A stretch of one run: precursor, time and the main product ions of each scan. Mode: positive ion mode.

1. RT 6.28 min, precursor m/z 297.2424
55.0549	10
57.0343	11
57.0705	21
63.8835	20
67.0548	20
69.0705	20
71.0861	36
81.0704	43
83.0859	16
93.0702	12
95.0859	45
97.1016	12
99.0808	11
107.0859	12
109.1014	21
121.1015	12
169.1586	24
183.1379	100

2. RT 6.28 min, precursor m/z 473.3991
69.0704	34
81.0704	60
95.0859	100
107.0858	73
109.1014	91
119.0856	48
121.1013	96
123.1169	95
133.1012	47
135.1169	56
147.1167	58
149.1325	46
159.1167	32
161.1321	49
163.1479	31
175.1481	30
189.1636	40
191.1796	73

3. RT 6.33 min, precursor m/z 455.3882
69.0705	30
81.0703	57
83.0859	30
93.0702	30
95.0859	97
107.0858	65
109.1014	76
119.0855	37
121.1013	74
123.1169	100
133.1012	48
135.1168	52
147.1168	48
149.1323	40
161.1324	35
175.1481	35
187.1482	29
189.1635	35

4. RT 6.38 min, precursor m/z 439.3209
95.0859	65
107.0858	50
109.1013	50
119.0857	37
121.1013	51
133.1011	40
135.0804	36
135.1168	39
147.1168	45
149.0960	46
159.1167	36
161.1323	37
175.1479	37
177.1273	48
187.1480	34
203.1429	100
217.1585	43
439.3188	46

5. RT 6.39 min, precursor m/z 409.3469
81.0704	56
85.0652	54
95.0859	100
107.0858	58
109.1014	71
119.0857	45
121.1013	78
123.1169	41
133.1012	46
135.1169	64
145.1011	48
147.1169	51
149.1324	48
159.1169	43
161.1325	50
173.1326	42
187.1480	44
201.1639	53

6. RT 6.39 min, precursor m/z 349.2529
81.0704	52
93.0703	71
95.0495	29
95.0859	65
105.0701	66
107.0858	76
109.1015	58
119.0857	89
121.1013	100
131.0856	47
133.1014	50
143.0856	35
145.1010	68
147.1170	29
157.1012	46
159.1171	35
171.1169	31
173.1323	37

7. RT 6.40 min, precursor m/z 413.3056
81.0704	42
93.0704	27
95.0860	46
107.0859	47
109.1015	29
119.0859	25
121.1013	39
133.1012	36
135.0805	100
135.1169	51
147.1170	27
149.1325	24
159.1172	29
161.0962	27
161.1327	27
175.1119	78
177.1275	28
203.1432	48

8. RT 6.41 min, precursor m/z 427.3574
69.0705	40
81.0704	75
83.0860	39
85.0653	42
95.0860	100
97.0288	47
107.0859	48
109.1015	65
119.0859	33
121.1014	57
123.1170	60
133.1011	34
135.1168	43
147.1171	33
149.1325	37
213.1640	35
215.1796	33
243.2106	43

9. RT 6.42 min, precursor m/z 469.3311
81.0703	47
85.0652	27
95.0858	31
107.0858	29
109.1015	29
121.1012	31
133.1011	41
135.1169	24
145.1011	22
147.1166	21
159.1168	21
161.1323	20
173.1327	21
175.1480	23
187.1481	23
201.1637	20
267.2107	26
311.2366	100

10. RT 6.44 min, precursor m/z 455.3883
69.0704	41
81.0703	69
93.0701	46
95.0858	100
107.0857	93
109.1013	92
119.0856	60
121.1013	87
123.1168	77
133.1010	60
135.1166	74
147.1167	55
149.1325	52
159.1167	45
161.1321	54
175.1474	38
187.1480	40
229.1947	41

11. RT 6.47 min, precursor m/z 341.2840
63.8838	27
69.0704	20
81.0704	45
93.0702	25
95.0858	100
107.0858	45
109.1014	36
119.0855	21
121.1013	39
123.1171	29
133.1009	28
135.1169	51
137.1325	28
145.1010	24
147.1169	29
159.1169	32
173.1327	22
187.1479	35

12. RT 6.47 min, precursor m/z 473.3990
69.0704	40
81.0704	61
93.0703	34
95.0859	100
107.0857	66
109.1014	77
119.0856	47
121.1012	78
123.1169	78
125.0962	32
133.1011	39
135.1167	53
137.1325	29
147.1167	49
149.1324	46
161.1321	34
175.1481	34
189.1636	35

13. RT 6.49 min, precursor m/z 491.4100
69.0704	29
81.0703	55
93.0704	40
95.0860	100
105.0700	27
107.0859	57
109.1016	69
119.0859	50
121.1015	87
123.1169	59
133.1010	48
135.1171	40
147.1171	45
149.1324	36
161.1323	36
163.1478	31
189.1635	33
191.1794	81

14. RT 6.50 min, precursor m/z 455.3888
69.0705	36
81.0704	57
93.0703	40
95.0859	100
107.0858	65
109.1014	87
119.0857	50
121.1013	84
123.1169	72
133.1012	47
135.1169	57
147.1168	49
149.1325	42
159.1168	31
161.1324	48
175.1481	29
187.1485	37
189.1635	34

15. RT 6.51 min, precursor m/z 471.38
63.9559	37
81.0704	60
93.0704	39
95.0859	100
107.0859	73
109.1014	76
119.0857	43
121.1013	86
123.1170	47
133.1012	63
135.1169	56
147.1169	43
149.1324	35
159.1168	37
161.1326	44
175.1482	38
189.1638	36
229.1950	61

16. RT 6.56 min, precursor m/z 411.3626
81.0704	72
93.0703	33
95.0860	100
107.0857	58
109.1015	64
119.0858	44
121.1014	60
123.1171	37
133.1012	41
135.1170	43
147.1170	34
149.1325	34
159.1170	31
161.1327	36
163.1481	28
175.1487	29
177.1634	25
189.1638	38

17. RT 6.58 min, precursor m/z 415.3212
81.0704	53
93.0703	42
95.0860	88
101.0601	51
107.0858	80
109.1015	77
119.0858	41
121.1014	100
123.1171	43
125.0962	91
133.1013	52
135.1168	54
139.1118	39
147.1168	42
159.1170	43
161.1322	47
167.1065	56
175.1482	49

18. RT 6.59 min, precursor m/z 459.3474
63.8909	37
69.0704	41
81.0703	47
85.0653	42
95.0858	86
107.0858	65
109.1014	74
119.0855	48
121.1013	75
123.1169	100
133.1013	49
135.1169	81
137.1323	66
147.1167	39
149.1322	48
163.1481	49
189.1636	53
399.3263	65

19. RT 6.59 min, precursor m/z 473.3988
69.0704	29
81.0704	57
93.0703	38
95.0858	81
107.0857	63
109.1014	100
119.0857	43
121.1013	80
123.1169	52
133.1010	38
135.1167	58
147.1169	38
149.1325	42
161.1323	44
163.1479	32
175.1484	28
187.1480	28
191.1790	31

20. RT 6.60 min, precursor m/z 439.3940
69.0705	32
81.0704	51
95.0859	100
107.0858	69
109.1014	89
119.0857	36
121.1013	76
123.1170	67
133.1012	38
135.1168	57
137.1324	31
147.1168	39
149.1325	53
161.1324	53
163.1481	30
175.1482	38
179.1429	44
229.1950	35

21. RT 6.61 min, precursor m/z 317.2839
63.9198	31
69.0705	86
81.0704	60
85.0652	78
95.0859	96
107.0857	54
109.1014	79
119.0858	29
121.1013	100
123.1169	60
133.1011	54
135.1167	72
147.1167	49
149.1324	33
161.1324	47
175.1480	33
203.1794	29
231.2105	57

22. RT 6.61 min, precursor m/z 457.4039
69.0704	32
81.0704	55
95.0859	99
107.0857	63
109.1014	100
119.0857	36
121.1013	74
123.1169	81
125.0961	30
133.1011	37
135.1167	56
147.1169	33
149.1324	58
161.1323	45
163.1480	47
175.1481	30
179.1431	29
191.1794	39

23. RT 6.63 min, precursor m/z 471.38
81.0704	68
93.0703	41
95.0860	100
107.0859	73
109.1016	73
119.0857	56
121.1014	100
123.1170	51
133.1013	60
135.1168	58
147.1166	54
149.1325	40
161.1325	50
173.1325	40
175.1481	50
187.1482	39
189.1638	36
229.1947	46

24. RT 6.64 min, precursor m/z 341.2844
81.0705	94
93.0704	60
95.0861	100
107.0860	72
109.1015	60
119.0859	94
121.1015	77
133.1014	40
135.1170	52
147.1168	44
149.1326	53
159.1171	54
161.1327	42
163.1481	47
173.1325	47
187.1484	56
283.2423	65
323.2733	44

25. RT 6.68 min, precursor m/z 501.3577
95.0858	82
107.0858	56
109.1014	63
119.0858	53
121.1013	60
133.1010	52
135.1168	52
147.0803	57
147.1167	64
149.1323	62
161.1324	54
175.1479	57
187.1479	93
189.1636	52
201.1634	100
203.1427	76
203.1792	69
405.3145	80

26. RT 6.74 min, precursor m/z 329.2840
69.0704	56
75.0266	56
81.0704	84
93.0369	69
93.0703	45
95.0858	100
107.0858	71
109.1013	86
119.0853	54
121.1013	91
123.1170	46
133.1011	58
135.1164	55
147.1167	73
149.1323	39
159.1168	56
161.1323	66
187.1483	42

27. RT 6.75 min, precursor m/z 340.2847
55.0549	11
57.0706	26
60.0451	41
67.0549	9
69.0704	22
71.0861	20
81.0703	23
83.0860	25
85.1017	9
95.0859	25
97.1015	20
109.1013	19
133.1011	9
142.1589	20
147.1170	9
280.2633	40
298.2739	100
299.2770	13

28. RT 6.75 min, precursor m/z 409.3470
81.0704	58
85.0653	98
95.0859	100
107.0858	60
109.1014	82
119.0857	50
121.1013	82
123.1170	62
133.1012	65
135.1169	70
147.1168	61
149.1324	46
161.1325	71
163.1481	45
175.1482	46
187.1481	59
203.1795	64
217.1951	48

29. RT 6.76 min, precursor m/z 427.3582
81.0705	59
85.0654	36
95.0860	100
107.0860	55
109.1015	58
119.0858	37
121.1016	58
123.1171	71
133.1013	39
135.1169	38
147.1171	36
149.1327	37
159.1170	36
175.1484	34
189.1641	42
213.1639	35
215.1796	37
243.2112	40

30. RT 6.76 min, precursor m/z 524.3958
55.0549	24
67.0551	38
69.0706	46
81.0705	93
91.0548	28
93.0703	100
95.0860	78
105.0702	58
107.0860	90
109.1015	67
119.0857	44
121.1015	42
131.0860	24
133.1014	28
135.1168	48
145.1018	27
147.1172	29
175.1484	24

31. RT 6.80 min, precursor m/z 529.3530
80.0239	11
109.1017	5
159.0777	6
189.0886	5
203.1048	6
217.1194	17
229.1197	100
230.1226	7
257.1530	8
259.1666	5
261.1450	5
297.1828	23
311.1987	6
329.2082	24
379.2222	6
395.2538	15
397.2337	14
465.2963	6

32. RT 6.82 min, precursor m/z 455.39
69.0705	42
81.0704	60
93.0703	42
95.0859	100
107.0858	62
109.1014	92
119.0857	44
121.1013	71
123.1170	55
133.1013	42
135.1169	52
147.1167	37
149.1324	35
159.1167	32
161.1325	36
173.1327	29
175.1482	31
189.1639	28

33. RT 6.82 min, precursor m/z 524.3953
55.0549	29
63.8934	44
67.0548	50
69.0704	44
79.0548	32
81.0703	88
91.0545	44
93.0703	100
95.0858	57
105.0701	60
107.0857	67
109.1013	69
119.0855	42
121.1010	40
133.1012	31
135.1168	26
147.1165	28
159.1164	21

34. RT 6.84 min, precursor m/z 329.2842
81.0703	75
93.0702	52
95.0858	100
105.0701	37
107.0858	69
109.1014	77
119.0857	59
121.1013	81
123.1170	43
133.1012	52
135.1167	53
147.1168	64
159.1167	39
161.1322	61
163.1480	39
173.1324	36
175.1483	40
189.1636	36

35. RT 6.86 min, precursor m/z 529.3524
93.0315	6
109.0267	4
174.1016	5
175.1098	11
177.0887	6
203.1047	6
217.1199	5
229.1202	100
230.1238	5
243.1358	16
261.1455	27
311.1976	4
329.2095	11
343.2242	4
379.2244	4
397.2347	15
463.3183	5
465.2965	5

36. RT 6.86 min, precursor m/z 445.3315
81.0704	54
95.0859	81
107.0858	79
109.1015	82
119.0858	33
121.1014	100
123.1170	48
133.1012	41
135.1170	46
137.1326	41
147.1169	47
149.1325	48
159.1167	30
161.1325	41
163.1481	43
175.1483	47
177.1637	62
189.1641	35

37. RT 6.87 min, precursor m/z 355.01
159.1168	1
266.9977	1
308.8996	1
339.9900	37
340.9939	4
355.0135	100

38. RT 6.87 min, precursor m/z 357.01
95.0859	1
107.0859	1
121.1012	1
268.9959	1
340.9937	6
341.9873	39
342.9903	4
357.0108	100

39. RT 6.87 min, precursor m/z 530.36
63.9925	14
63.9964	18
81.0706	10
106.0393	5
107.0862	9
161.0576	5
175.1095	10
177.0889	13
191.1049	9
203.1048	9
229.1197	100
230.1234	22
243.1357	10
261.1460	28
262.1507	11
297.1833	14
311.1992	12
397.2322	9

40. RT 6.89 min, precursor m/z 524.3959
55.0550	30
64.0035	36
67.0548	62
69.0705	51
79.0548	36
81.0704	77
91.0546	50
93.0703	100
95.0860	61
105.0703	60
107.0859	74
109.1015	57
119.0858	41
121.1014	27
133.1015	33
135.1171	25
145.1009	26
147.1161	24

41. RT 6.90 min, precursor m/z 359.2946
81.0704	63
93.0703	61
95.0859	86
107.0858	84
109.1014	72
111.0808	45
119.0858	42
121.1013	100
123.1169	56
127.0754	52
129.0911	87
133.1012	59
135.1168	43
147.1168	59
149.1325	49
161.1325	46
175.1483	57
189.1638	44

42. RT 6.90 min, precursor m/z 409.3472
81.0704	41
85.0653	63
95.0860	100
107.0859	57
109.1015	73
119.0858	62
121.1014	69
133.1013	71
135.1169	59
145.1012	40
147.1168	66
149.1326	55
161.1325	66
175.1483	51
187.1482	49
189.1637	63
201.1638	76
203.1795	85

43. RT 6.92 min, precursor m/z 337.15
63.9921	16
132.9957	16
142.9799	16
144.9957	15
156.9957	18
159.0112	52
168.9955	14
169.0322	16
171.0111	31
172.9903	25
176.9855	69
185.0271	19
187.0061	33
189.0057	18
191.0011	100
203.0013	14
205.0167	24
227.0371	39

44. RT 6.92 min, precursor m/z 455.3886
69.0705	32
81.0704	58
83.0861	30
93.0704	35
95.0860	100
107.0859	56
109.1015	76
119.0858	39
121.1015	76
123.1171	66
133.1014	49
135.1170	54
147.1169	39
149.1327	31
161.1326	36
175.1482	31
187.1485	30
189.1639	31

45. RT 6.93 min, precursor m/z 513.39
89.0603	1
160.0864	2
161.0580	6
177.0885	13
193.0845	2
245.1524	6
259.1674	1
261.1480	2
297.1833	12
313.2155	6
329.2105	2
381.2392	2
397.2746	2
413.2718	5
463.3203	4
481.3283	9
495.3476	2
513.3940	100

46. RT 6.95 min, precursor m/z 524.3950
55.0550	36
67.0549	54
69.0705	55
79.0548	38
81.0704	83
91.0547	38
93.0703	100
95.0860	73
105.0701	58
107.0858	75
109.1014	59
119.0858	38
121.1013	39
133.1015	28
135.1168	30
145.1014	29
147.1165	26
159.1171	31

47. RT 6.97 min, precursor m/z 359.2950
81.0705	63
93.0704	57
95.0861	100
107.0860	92
109.1016	80
111.0809	56
119.0858	38
121.1015	100
123.1171	61
127.0756	59
129.0912	82
133.1014	51
135.1170	48
147.1170	56
149.1326	41
161.1328	46
175.1483	55
189.1640	48

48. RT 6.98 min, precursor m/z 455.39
69.0706	49
81.0704	76
93.0703	57
95.0859	100
105.0703	28
107.0858	82
109.1014	95
119.0856	50
121.1014	90
123.1170	68
133.1012	52
135.1169	61
147.1168	45
149.1325	40
159.1169	34
161.1328	45
173.1327	35
187.1483	38

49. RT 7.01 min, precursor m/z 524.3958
55.0550	31
63.9319	54
67.0549	43
69.0705	66
79.0546	41
81.0703	100
91.0546	43
93.0702	83
95.0859	70
105.0701	51
107.0858	89
109.1014	45
119.0857	45
121.1013	34
131.0858	25
133.1011	23
145.1007	25
147.1168	24

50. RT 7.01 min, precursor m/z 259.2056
69.0704	33
71.0497	20
81.0704	21
85.0652	25
95.0859	23
107.0858	24
109.1014	21
119.0857	42
123.1169	28
133.1012	31
145.1012	31
159.1167	43
161.1325	27
171.1166	22
175.1480	100
185.1323	21
201.1637	45
259.2055	49

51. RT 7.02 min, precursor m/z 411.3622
81.0704	44
93.0703	26
95.0859	100
107.0858	63
109.1014	57
119.0857	28
121.1014	58
123.1169	25
133.1012	24
135.1168	47
147.1169	23
149.1325	46
161.1325	28
163.1480	88
175.1481	30
177.1638	26
189.1636	41
203.1795	29

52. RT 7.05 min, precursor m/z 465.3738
69.0705	38
81.0704	54
89.0601	71
95.0859	100
107.0859	62
109.1015	80
121.1012	52
123.1170	49
133.1010	38
135.1168	43
147.1168	36
161.1324	36
173.1325	65
187.1481	47
201.1639	57
213.1635	37
215.1796	37
405.3523	43

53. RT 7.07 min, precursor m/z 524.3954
55.0550	31
67.0548	49
69.0704	55
79.0548	41
81.0703	100
91.0546	34
93.0702	71
95.0495	23
95.0859	61
105.0701	54
107.0859	57
109.1014	41
119.0855	42
121.1013	23
131.0855	16
133.1012	24
145.1011	22
147.1163	17

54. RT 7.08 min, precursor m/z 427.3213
81.0704	100
93.0702	36
95.0859	43
107.0858	47
109.1014	35
121.1013	86
133.1012	48
135.1168	34
147.1167	24
149.1324	29
159.1169	30
161.1324	46
163.1481	38
175.1482	44
189.1636	21
201.1638	27
207.1381	29
315.2321	29

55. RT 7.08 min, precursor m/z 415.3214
81.0704	45
85.0653	77
93.0703	41
95.0859	100
107.0858	81
109.1014	70
119.0857	41
121.1014	88
123.1171	41
133.1013	41
135.1168	48
137.1327	37
147.1167	36
149.1326	48
161.1326	60
163.1480	46
177.1637	59
187.1483	38

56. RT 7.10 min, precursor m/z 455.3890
69.0705	41
81.0704	84
83.0860	31
93.0703	33
95.0860	99
107.0859	58
109.1015	94
119.0858	45
121.1015	74
123.1170	100
133.1012	45
135.1170	47
147.1168	42
149.1324	47
159.1170	31
161.1325	33
175.1479	34
189.1638	40

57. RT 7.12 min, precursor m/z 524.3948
55.0549	27
63.9628	46
67.0549	43
69.0704	54
79.0546	36
81.0703	100
91.0546	32
93.0702	58
95.0860	62
105.0702	52
107.0857	65
109.1015	44
119.0857	38
121.1015	26
131.0857	19
133.1011	23
145.1010	23
147.1168	18

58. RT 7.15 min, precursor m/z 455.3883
69.0705	46
81.0704	63
83.0861	33
95.0860	100
97.1016	48
107.0859	76
109.1015	88
119.0858	34
121.1014	68
123.1170	72
125.0963	53
133.1013	42
135.1169	56
147.1169	35
149.1326	49
161.1324	39
163.1483	37
173.1326	32

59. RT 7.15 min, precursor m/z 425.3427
81.0705	58
85.0653	44
95.0860	100
107.0859	64
109.1015	78
119.0859	49
121.1014	82
123.1171	48
133.1013	68
135.1170	70
145.1013	39
147.1169	49
149.1326	57
159.1169	48
161.1326	56
173.1326	46
175.1484	54
187.1484	50

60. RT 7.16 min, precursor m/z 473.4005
69.0706	40
81.0704	71
93.0703	38
95.0859	100
105.0703	36
107.0859	76
109.1015	83
119.0858	43
121.1013	64
123.1171	49
125.0962	40
133.1014	42
135.1168	49
147.1170	41
149.1322	34
161.1328	34
187.1481	34
205.1583	55

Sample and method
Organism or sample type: Euphorbiaceae
Mass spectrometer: Q-Exactive Plus
Preparation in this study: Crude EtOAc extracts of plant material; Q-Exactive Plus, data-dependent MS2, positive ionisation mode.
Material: plant crude extract
Method: Q-Exactive Plus, ddMS2, positive mode
Setting: New Caledonia
Extract: ethyl acetate
Project: New Caledonian Euphorbiaceae part1
